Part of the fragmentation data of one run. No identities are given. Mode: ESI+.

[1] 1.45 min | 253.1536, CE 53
<53.6980, 0.867>
<77.7240, 0.844>
<90.0458, 0.890>
<91.9493, 0.998>
<99.6250, 1.000>
<121.4514, 0.941>
<129.6788, 0.996>

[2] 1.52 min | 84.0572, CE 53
<56.0500, 1.000>
<81.0672, 0.204>

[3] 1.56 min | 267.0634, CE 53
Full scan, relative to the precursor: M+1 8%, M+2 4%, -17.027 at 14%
<69.9037, 0.746>
<95.0491, 0.703>
<96.0207, 0.743>
<127.0131, 0.822>
<134.0972, 1.000>

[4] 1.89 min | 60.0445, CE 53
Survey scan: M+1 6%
<59.4918, 0.014>
<60.0449, 1.000>
<60.0812, 0.179>

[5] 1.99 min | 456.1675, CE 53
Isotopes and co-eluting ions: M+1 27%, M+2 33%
<60.9052, 0.488>
<64.2492, 0.364>
<65.8893, 0.349>
<67.5115, 0.303>
<78.6593, 0.386>
<80.7956, 0.371>
<88.5441, 0.360>
<102.5640, 0.440>
<125.0157, 1.000>

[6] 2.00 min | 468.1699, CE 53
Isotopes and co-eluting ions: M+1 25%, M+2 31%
<60.9696, 0.072>
<125.0156, 1.000>
<128.0621, 0.092>
<155.0392, 0.086>
<207.0565, 0.139>
<217.7958, 0.091>
<224.0852, 0.120>
<292.8917, 0.086>

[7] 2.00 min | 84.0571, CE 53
<54.5033, 0.459>
<54.7673, 0.565>
<56.0499, 1.000>
<73.5395, 0.509>
<80.7415, 0.548>
<81.3393, 0.536>

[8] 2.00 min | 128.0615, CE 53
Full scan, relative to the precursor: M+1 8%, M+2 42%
<78.0465, 0.094>
<90.0423, 0.068>
<102.0468, 0.131>
<128.0623, 1.000>

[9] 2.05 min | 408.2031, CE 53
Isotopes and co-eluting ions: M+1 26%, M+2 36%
<103.0589, 0.290>
<125.0158, 1.000>
<224.0851, 0.337>
<393.6768, 0.323>
<401.7279, 0.323>

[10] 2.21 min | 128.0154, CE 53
<65.9216, 0.174>
<78.0466, 0.286>
<85.9993, 0.183>
<90.0424, 0.569>
<91.9507, 0.292>
<93.0601, 0.264>
<102.0468, 0.850>
<128.0160, 1.000>

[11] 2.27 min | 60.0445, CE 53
<51.3625, 0.011>
<58.3951, 0.014>
<60.0448, 1.000>

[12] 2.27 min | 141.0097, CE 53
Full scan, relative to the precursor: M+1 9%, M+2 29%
<58.0292, 0.161>
<72.0809, 0.071>
<95.0495, 0.107>
<100.0759, 1.000>
<141.0106, 0.081>

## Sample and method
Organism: Rattus norvegicus
Mass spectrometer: Thermo Q Exactive Orbitrap
Material: serum
Time: 3 weeks treatment
Health: control (group housed)
Dose: 15 mg/kg/day
Treatment: fluoxetine
Sample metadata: group: Control
Study: Potential serum metabolite markers and predictive features of depressive-like behavior and effective fluoxetine treatment in chronically socially isolated rats
